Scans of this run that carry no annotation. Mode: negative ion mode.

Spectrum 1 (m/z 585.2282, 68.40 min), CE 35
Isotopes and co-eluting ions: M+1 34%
m/z (Th)	241.0558	242.1568	256.2986	269.2281	288.2502	385.4075	402.4026	498.1636	513.2660	514.8033	541.3563	542.3469	568.0710	569.9858	570.7081
height	7	3	2	3	11	3	2	2	3	2	68	100	6	3	2

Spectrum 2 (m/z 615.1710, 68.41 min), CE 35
m/z (Th)	279.3340	295.8313	306.7498	312.2849	343.2739	349.1132	427.2618	451.2614	469.2022	471.0871	493.1890	513.3583	534.5681	553.3539	555.4044	571.3644	583.1143	585.5363	596.4185	597.3547	598.7156	599.9140
height	5	6	7	8	5	5	34	10	100	35	9	22	12	26	16	44	11	5	6	21	10	6

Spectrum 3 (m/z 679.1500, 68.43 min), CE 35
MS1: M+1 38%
m/z (Th)	390.8737	459.4754	471.3101	517.6189	579.1771	593.1344	603.5176	632.9847	635.3912	636.3679	642.1108	643.2010	646.0471	647.4327	651.6799	660.3314	661.4439
height	3	3	2	3	3	5	7	7	100	3	3	6	3	4	5	3	7

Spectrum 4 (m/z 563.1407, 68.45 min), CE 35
m/z (Th)	269.0489	311.1168	413.1874	431.2814	443.1763	517.2059	545.5224
height	100	2	3	16	4	2	2

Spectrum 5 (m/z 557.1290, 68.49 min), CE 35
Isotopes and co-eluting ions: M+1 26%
m/z (Th)	255.2713	285.0551	387.7348	454.2451	513.0291	514.1357	522.3781	540.0201
height	3	3	3	2	7	100	4	4

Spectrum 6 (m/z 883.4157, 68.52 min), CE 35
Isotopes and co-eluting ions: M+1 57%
m/z (Th)	403.3809	431.2499	508.8277	525.7508	539.5591	545.6012	563.3608	629.7250	673.6080	674.4924	722.8867	731.2527	732.9882	739.3383	782.2786	798.0958	810.9359	832.5012	836.9345	839.4520	847.5212	864.4647
height	28	57	27	36	39	46	26	44	27	35	32	32	23	29	41	22	46	43	29	100	30	61

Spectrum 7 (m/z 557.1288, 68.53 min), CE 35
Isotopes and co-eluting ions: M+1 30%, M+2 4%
m/z (Th)	256.9244	314.8038	350.1833	453.6797	471.0655	472.1609	493.8192	512.6636	513.4844	514.2772	518.6898	539.5362	548.4960
height	2	2	3	2	2	9	2	3	9	100	3	7	6

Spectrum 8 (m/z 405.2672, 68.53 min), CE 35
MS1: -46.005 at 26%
m/z (Th)	241.1805	341.3455	359.3153	387.2780	388.4655
height	2	23	100	10	2

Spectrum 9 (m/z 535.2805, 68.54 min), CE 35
m/z (Th)	247.2242	401.9454	457.1373	475.3869	477.1741	489.2215	501.5561	505.1772	517.1191
height	3	3	3	100	2	8	4	2	17

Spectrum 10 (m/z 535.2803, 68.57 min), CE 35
m/z (Th)	249.2350	401.1119	443.2831	453.3173	475.3530	481.1165	483.3131	489.1004	491.2995	497.3384	515.2769	517.2748
height	4	3	3	2	100	2	3	6	3	5	4	8

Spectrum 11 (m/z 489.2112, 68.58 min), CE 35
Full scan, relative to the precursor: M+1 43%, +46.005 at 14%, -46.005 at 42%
m/z (Th)	153.0736	171.8144	204.1700	204.9770	206.0444	246.2069	262.7774	284.8970	381.1095	399.1070	401.0162	417.1697	426.6905	443.2251	445.0993	453.3405	454.4928	459.1964	467.4407	471.1909	474.2558	477.0393
height	4	16	5	13	5	5	12	5	14	13	15	20	6	100	52	7	30	6	6	58	9	4

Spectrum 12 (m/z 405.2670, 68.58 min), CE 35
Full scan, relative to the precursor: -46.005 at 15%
m/z (Th)	221.0839	272.0046	308.8666	337.3044	341.4015	359.2870	369.1075	385.1196	387.2870
height	4	4	2	4	23	100	3	2	9

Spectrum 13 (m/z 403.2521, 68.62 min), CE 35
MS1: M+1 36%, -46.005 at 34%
m/z (Th)	121.9963	217.0782	247.0964	261.2218	269.1841	307.0689	309.3312	321.2448	325.2568	327.2416	329.2658	339.3463	341.1124	343.0845	357.2190	359.1104	367.3642	370.9684	376.9549	383.0721	385.2048	388.2576
height	4	22	4	3	7	6	3	6	10	7	5	65	6	6	100	18	18	27	5	7	57	5

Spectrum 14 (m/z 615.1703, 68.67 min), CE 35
m/z (Th)	307.2134	325.2690	349.0203	389.4466	409.2672	425.2578	427.3286	446.3945	447.2054	451.2411	469.2617	471.2007	513.4040	553.2761	568.1865	569.8543	571.3974	573.0130	574.9914	578.2375	592.9478	596.3419
height	40	12	11	12	10	14	81	10	12	60	84	100	60	40	10	24	7	24	21	8	15	38

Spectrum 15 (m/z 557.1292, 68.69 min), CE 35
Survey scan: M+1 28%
m/z (Th)	349.2057	471.1696	483.2888	511.2597	513.1986	539.1146
height	3	6	2	3	100	5

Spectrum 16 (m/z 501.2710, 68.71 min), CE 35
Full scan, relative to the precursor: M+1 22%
m/z (Th)	178.9732	180.8974	207.1079	229.2322	247.2310	265.1740	314.8764	342.3950	372.9472	391.1984	421.4127	433.0943	437.4743	454.8970	455.9302	457.2687	457.9391	467.3978	471.6588	473.5601	483.4405	492.0764
height	5	9	100	24	10	5	6	7	7	5	5	9	22	69	8	35	5	11	9	7	19	9

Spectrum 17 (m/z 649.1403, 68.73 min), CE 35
m/z (Th)	235.1462	251.1029	253.2192	287.2376	305.2769	323.1124	329.1777	350.0505	397.2623	415.2141	561.3176	589.1785	602.1356	603.4014	605.2624	607.2332	613.4130	616.2258	627.3856	631.3286
height	7	5	5	6	4	6	3	2	100	40	2	3	5	3	74	4	2	3	2	5

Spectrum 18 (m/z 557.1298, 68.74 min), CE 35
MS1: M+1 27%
m/z (Th)	471.2153	513.2226	539.3050
height	3	100	6

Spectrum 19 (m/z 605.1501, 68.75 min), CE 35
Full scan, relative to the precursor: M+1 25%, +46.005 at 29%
m/z (Th)	269.1258	270.2296	311.1475	443.3214	473.2343	545.2296	563.2593	587.1294
height	100	2	8	5	43	42	100	2

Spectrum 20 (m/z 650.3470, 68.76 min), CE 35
m/z (Th)	231.9955	236.1599	245.1933	253.1161	305.2298	306.1010	323.3303	397.2788	398.2161	415.2475	416.2449	465.5613	548.2507	564.3581	571.5030	596.4200	604.3875	606.2608	614.4066	630.5428	632.3265
height	2	3	4	5	3	7	5	100	62	29	18	3	8	6	6	7	12	91	6	3	3

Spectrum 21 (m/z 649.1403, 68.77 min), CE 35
m/z (Th)	235.1337	253.1499	287.0800	305.1709	397.1699	415.3593	457.4207	565.1520	601.2701	605.2411	617.5807	630.7255	631.4636
height	4	3	4	4	100	31	2	3	2	54	3	3	3

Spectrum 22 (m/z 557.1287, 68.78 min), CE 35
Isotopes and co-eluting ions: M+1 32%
m/z (Th)	471.2008	495.1718	513.2503
height	3	2	100

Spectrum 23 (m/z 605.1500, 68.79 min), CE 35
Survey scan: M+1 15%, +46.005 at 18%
m/z (Th)	269.0455	311.0549	443.1316	473.3019	545.1956	563.2918
height	100	3	6	23	27	63

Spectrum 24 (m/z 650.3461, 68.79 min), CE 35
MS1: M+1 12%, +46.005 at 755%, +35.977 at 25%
m/z (Th)	236.1502	252.2363	253.1207	305.2275	307.3395	397.2645	398.2885	415.3426	416.3152	435.2305	440.6657	529.8552	564.5891	565.9737	588.6040	596.4753	604.1794	604.9954	606.2748	626.7654	632.2311
height	3	7	5	4	4	100	52	25	18	3	3	3	2	5	2	2	20	7	83	3	13

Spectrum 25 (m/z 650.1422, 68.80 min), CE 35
m/z (Th)	235.1737	251.2345	253.2737	287.0824	305.2486	397.1896	398.2191	415.2844	416.4075	595.3648	603.7845	605.2301	606.2748	613.2499	631.3767
height	4	3	2	6	3	100	4	41	2	2	2	3	13	3	4

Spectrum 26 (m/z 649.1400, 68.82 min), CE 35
m/z (Th)	235.0220	251.1479	253.1573	287.1725	305.1418	397.2201	415.2881	465.4885	584.9800	585.6761	595.4164	602.9896	604.6590	605.3654	613.5397	616.4811	631.1149
height	7	6	7	5	3	100	40	3	5	2	5	3	7	71	2	3	5

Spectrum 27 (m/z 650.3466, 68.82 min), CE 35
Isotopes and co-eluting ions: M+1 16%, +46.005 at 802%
m/z (Th)	258.9983	287.1400	288.2950	323.3260	345.3342	397.2280	398.1847	415.2599	416.2276	477.4924	481.5643	517.3427	604.1763	605.0707	606.2817	632.3400
height	3	3	3	5	2	50	29	27	11	3	3	4	12	2	100	4

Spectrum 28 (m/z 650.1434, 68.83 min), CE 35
m/z (Th)	235.0570	287.1255	305.1097	397.1505	398.2681	415.2115	416.3625	595.6788	604.5909	606.3123	631.3549
height	8	4	5	100	10	46	2	2	3	4	2

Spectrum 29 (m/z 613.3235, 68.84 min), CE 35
m/z (Th)	211.1136	223.2710	225.0893	282.9505	317.0822	347.1898	359.3553	379.2111	419.4272	429.3829	451.3141	469.5716	517.8456	525.7008	533.3029	537.3130	539.3439	567.2953	569.3273	576.6644	595.4586
height	2	3	5	4	6	3	9	3	2	3	9	4	4	2	4	8	7	10	6	2	100

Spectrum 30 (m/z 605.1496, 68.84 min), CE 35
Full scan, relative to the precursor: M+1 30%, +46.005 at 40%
m/z (Th)	269.1928	311.1716	443.3219	455.3481	473.3009	545.2735	561.4079	563.3328	587.3393
height	100	7	4	3	31	35	3	70	3

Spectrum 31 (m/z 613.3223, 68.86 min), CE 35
m/z (Th)	211.0125	317.1450	359.1426	377.3983	423.0916	443.2869	520.0237	526.8116	579.2596	581.8760	594.2401	595.4312
height	6	4	7	7	2	2	2	4	3	4	2	100

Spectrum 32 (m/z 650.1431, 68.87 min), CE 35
m/z (Th)	235.0456	251.1766	287.1305	305.1393	397.2451	398.2494	415.2080	465.4558	521.7764	566.2421	595.4320	604.4117	605.3387	606.3747	631.4759
height	3	5	3	5	100	15	33	3	2	4	4	3	3	18	4

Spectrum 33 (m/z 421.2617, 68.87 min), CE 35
m/z (Th)	152.8787	171.1084	184.9283	236.8051	263.9940	281.2157	323.2474	335.1735	336.9651	339.2702	345.1602	353.8555	357.4059	359.4121	361.4063	363.3450	372.8961	375.3452	386.3976	391.3862	399.1420	403.1229
height	7	6	16	7	7	5	9	13	3	34	13	15	100	9	12	13	5	69	5	3	5	55

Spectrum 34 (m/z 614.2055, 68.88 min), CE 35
m/z (Th)	193.0216	211.1364	243.0371	270.9729	317.0103	359.3986	365.1907	401.1115	447.3550	454.0037	525.6013	537.5734	552.0692	553.3933	568.2861	569.2011	569.9680	571.5523	577.9534	583.5704	595.4594	596.5419
height	2	2	2	2	2	9	2	3	5	3	4	2	7	5	7	3	12	2	3	4	100	40

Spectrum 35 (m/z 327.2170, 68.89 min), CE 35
m/z (Th)	171.0122	181.1485	197.1713	201.1360	213.2132	224.9973	227.2756	229.0630	230.9334	283.2351	291.1684	309.2883
height	10	3	6	20	12	2	3	3	2	5	20	100

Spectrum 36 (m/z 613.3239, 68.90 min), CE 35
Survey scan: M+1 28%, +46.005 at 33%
m/z (Th)	211.1613	265.1806	343.1406	359.0421	401.3157	429.3908	447.2330	449.3483	471.2124	479.4092	507.3276	569.4305	593.6801	595.4366
height	3	3	3	3	4	4	3	2	3	4	2	4	2	100

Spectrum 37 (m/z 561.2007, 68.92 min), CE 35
m/z (Th)	328.1563	369.3240	446.2534	465.3744	467.3743	485.2100	487.3605	489.8389	496.5849	501.3042	515.3671	517.3137	525.5286	530.7038	531.4849	533.3158	543.6015	546.4523	551.8741
height	29	30	36	7	21	32	69	28	27	27	100	10	9	48	29	87	16	15	9

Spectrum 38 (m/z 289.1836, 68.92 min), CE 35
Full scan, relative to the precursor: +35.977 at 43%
m/z (Th)	245.2438	271.1781	273.2407
height	5	100	3

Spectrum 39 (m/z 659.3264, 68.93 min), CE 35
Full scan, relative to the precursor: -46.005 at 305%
m/z (Th)	247.2199	255.1431	316.0794	475.8455	495.1154	539.4058	543.1255	545.4437	549.5124	555.5531	559.1177	571.1077	583.3138	588.4608	599.3162	603.5257	613.4937	615.1202	615.7288	623.1044	627.2422	641.5403
height	12	10	28	9	18	16	11	12	20	20	13	27	83	31	14	10	62	58	19	15	100	28

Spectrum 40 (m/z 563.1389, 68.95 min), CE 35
m/z (Th)	269.0613	311.1687	430.6962	431.3156	443.3991
height	100	5	2	19	2

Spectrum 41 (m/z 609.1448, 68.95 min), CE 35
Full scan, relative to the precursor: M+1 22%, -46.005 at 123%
m/z (Th)	225.1246	297.1997	298.8986	299.7664	301.0266	325.1569	361.4136	431.1586	447.3201	495.2421	535.5466	544.9174	547.8359	549.2733	559.5065	562.9838	565.5128	572.1119	573.2360	581.3866	586.5513	591.0298
height	64	51	76	25	25	22	29	25	36	100	24	19	31	20	33	62	68	50	58	66	17	32

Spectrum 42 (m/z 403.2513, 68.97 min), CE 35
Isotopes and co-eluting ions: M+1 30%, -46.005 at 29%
m/z (Th)	152.8929	217.0338	243.2436	255.1195	263.2003	271.1269	289.1498	292.1952	301.0648	305.3814	311.3650	322.1553	329.2757	331.3198	339.3234	357.1016	359.2998	367.1852	371.2065	374.4356	385.3672	387.6616
height	3	3	2	2	2	6	3	3	8	3	5	2	5	2	65	100	3	8	16	5	32	3

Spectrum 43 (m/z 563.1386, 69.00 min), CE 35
m/z (Th)	269.0685	311.0930	431.2029	443.0421
height	100	3	19	4

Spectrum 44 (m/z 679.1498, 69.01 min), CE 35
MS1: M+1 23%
m/z (Th)	348.9781	354.9488	465.3143	473.4135	525.0096	559.4623	590.0162	599.8765	603.4710	607.5522	616.5220	617.4297	618.1214	619.3575	632.6556	634.3431	635.2427	646.2173	647.3193	661.1660	662.2228
height	3	4	6	2	2	3	2	4	5	3	3	4	3	3	3	3	100	3	3	12	3

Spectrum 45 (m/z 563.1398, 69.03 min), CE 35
m/z (Th)	269.1370	431.1573	443.2527
height	100	20	5

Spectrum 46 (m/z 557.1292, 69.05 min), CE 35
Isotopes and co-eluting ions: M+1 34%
m/z (Th)	215.0556	245.1625	257.1043	275.0627	326.3962	370.1899	456.2634	462.2395	472.4683	485.9438	497.4966	512.1975	514.0746	514.6773	530.5303
height	3	5	4	3	4	5	2	3	3	2	3	2	100	2	3

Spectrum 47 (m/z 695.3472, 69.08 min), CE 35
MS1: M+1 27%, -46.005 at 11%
m/z (Th)	269.2585	323.3220	397.4194	401.1957	449.7168	483.6885	511.1424	555.1245	583.4399	592.4518	593.2278	610.9337	621.2191	623.3694	631.2394	633.1219	635.3022	649.2214	651.3476	663.3554	677.2642	685.9048
height	6	5	6	10	8	5	5	5	5	8	5	8	7	7	38	12	12	100	69	6	7	12

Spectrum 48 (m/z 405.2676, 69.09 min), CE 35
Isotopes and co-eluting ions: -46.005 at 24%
m/z (Th)	188.9539	307.2056	341.4024	345.1472	359.2236	361.1292	369.4330	387.2458
height	7	3	26	4	100	6	3	9

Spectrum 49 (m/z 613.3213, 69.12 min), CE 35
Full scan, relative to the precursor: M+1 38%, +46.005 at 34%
m/z (Th)	211.2340	349.4316	359.3739	365.1929	377.2115	402.4120	419.1663	448.1021	459.3657	469.0543	471.1645	505.5703	513.2924	535.1237	541.3751	560.3478	567.5038	568.1809	569.6851	570.5706	595.3471	596.4899
height	11	5	7	2	3	4	3	4	2	2	4	3	2	2	2	3	5	5	3	8	79	100

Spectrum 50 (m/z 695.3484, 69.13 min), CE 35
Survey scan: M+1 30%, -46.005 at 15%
m/z (Th)	249.0742	289.7234	333.1924	337.3409	465.2744	476.0400	570.5830	583.3955	584.5582	611.3098	617.6778	618.5701	631.2387	632.3810	634.4792	636.3902	649.1806	651.0735	653.3062	663.4321	666.7615	677.2921
height	7	2	5	3	4	6	4	4	5	3	3	6	41	5	12	2	37	100	8	4	2	35

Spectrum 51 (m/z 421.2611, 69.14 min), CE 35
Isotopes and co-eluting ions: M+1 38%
m/z (Th)	153.0367	185.0285	224.9952	253.2422	281.1948	325.3020	327.2007	337.1323	339.3102	341.3172	345.1495	353.3081	357.3814	367.3651	375.3306	377.3125	377.9381	385.3001	393.0443	402.8294	403.4709	405.1814
height	5	10	3	5	6	16	3	4	36	12	3	6	100	5	41	8	14	13	3	6	17	7

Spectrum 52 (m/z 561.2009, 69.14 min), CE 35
m/z (Th)	362.3854	413.1011	426.9664	465.4258	474.5345	477.1362	481.1173	485.5714	489.1978	493.6685	515.2300	515.9022	517.4756	525.3673	527.5372	532.8224	534.7414	542.9681	543.9161	558.5087
height	15	12	9	11	14	19	20	47	17	29	64	5	100	57	9	13	27	7	18	38

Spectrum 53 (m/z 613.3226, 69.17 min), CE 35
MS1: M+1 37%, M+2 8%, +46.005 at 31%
m/z (Th)	211.1360	211.9872	263.0205	295.2739	323.1433	341.3671	359.3853	360.7521	401.3495	429.1833	431.4511	447.4587	448.4334	479.1565	488.3692	509.4845	525.6214	570.7293	571.7272	582.8815	595.4175	596.5107
height	6	2	3	5	2	3	3	2	2	3	2	2	2	2	2	3	3	6	2	4	63	100

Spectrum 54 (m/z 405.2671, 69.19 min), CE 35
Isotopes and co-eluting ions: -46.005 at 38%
m/z (Th)	188.9898	308.7252	337.6924	341.3714	359.2921	361.3079	387.4176
height	4	3	2	28	100	2	13

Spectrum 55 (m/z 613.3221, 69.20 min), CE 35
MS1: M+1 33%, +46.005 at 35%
m/z (Th)	211.0271	243.0720	303.1193	359.3651	401.3705	419.3692	431.4385	447.1844	509.4935	568.2745	569.8922	570.5976	595.4671	596.4210	599.1060
height	7	3	2	5	9	3	2	3	2	4	7	8	64	100	6

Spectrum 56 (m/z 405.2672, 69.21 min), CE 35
m/z (Th)	341.2493	359.1802	369.1419	387.4089
height	21	100	2	10

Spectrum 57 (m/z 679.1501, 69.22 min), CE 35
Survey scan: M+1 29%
m/z (Th)	515.4697	551.2199	601.6142	602.4362	603.5584	607.5914	632.8743	635.1937	647.1519	661.2607	662.1874
height	2	2	5	2	3	4	3	100	11	15	3

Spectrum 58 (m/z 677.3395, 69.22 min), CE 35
m/z (Th)	369.1357	383.1299	402.6500	436.9880	477.4262	506.8854	513.3782	529.1729	545.4385	583.1426	589.2284	593.0626	601.2309	605.3043	609.0206	630.8791	632.0449	633.1393	641.2190	645.3632	659.2016	660.9061
height	11	58	27	27	11	18	11	52	32	19	37	68	38	22	13	28	21	57	28	100	90	33

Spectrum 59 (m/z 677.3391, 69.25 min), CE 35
m/z (Th)	211.0532	383.3507	407.0087	415.3284	474.9685	513.2311	563.2186	587.2155	593.5857	601.3327	605.4509	615.2575	617.0904	621.6149	627.4070	629.5615	633.3111	635.0071	640.9343	645.2612	650.2258	659.1276
height	14	26	9	13	37	16	13	26	10	38	31	31	19	10	23	13	54	36	37	50	18	100

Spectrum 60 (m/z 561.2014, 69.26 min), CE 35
m/z (Th)	252.8836	345.0459	356.8857	359.3141	376.9516	413.7606	429.2333	469.2569	471.2716	477.5084	478.4136	483.1790	487.0179	493.7181	497.1210	498.1526	505.3918	509.4019	515.0320	527.4217	543.0425	543.7319
height	30	26	13	13	17	24	26	33	41	23	13	100	32	36	39	29	18	34	82	17	92	65

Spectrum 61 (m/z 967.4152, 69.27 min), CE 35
m/z (Th)	529.2618	587.0328	708.3270	796.3499	873.6646	874.2856	879.7463	922.3875	923.1619	923.7715	936.1379	939.6917	949.5873
height	14	33	48	10	100	51	21	11	13	26	9	46	11

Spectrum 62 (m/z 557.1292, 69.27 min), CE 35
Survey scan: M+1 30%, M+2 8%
m/z (Th)	257.2236	375.3113	389.4332	395.4044	426.3055	471.9750	472.9536	490.1762	500.2619	514.2220	515.3464	528.5184	540.1389
height	2	3	5	4	2	3	3	3	4	100	2	3	5

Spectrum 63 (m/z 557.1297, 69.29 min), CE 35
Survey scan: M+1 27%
m/z (Th)	511.3356	513.2814	520.7753	539.1791
height	2	100	2	7

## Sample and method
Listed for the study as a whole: Petroselinum crispum, blank sample
Acquired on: LTQ-FT (Thermo Fisher Scientific)
This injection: treatment: cultivation shelf grown, 15N labeled; organism: Petroselinum crispum; cultivar: Paramount; tissue: shoot
Data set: LC-MS analysis of parsley
Accession: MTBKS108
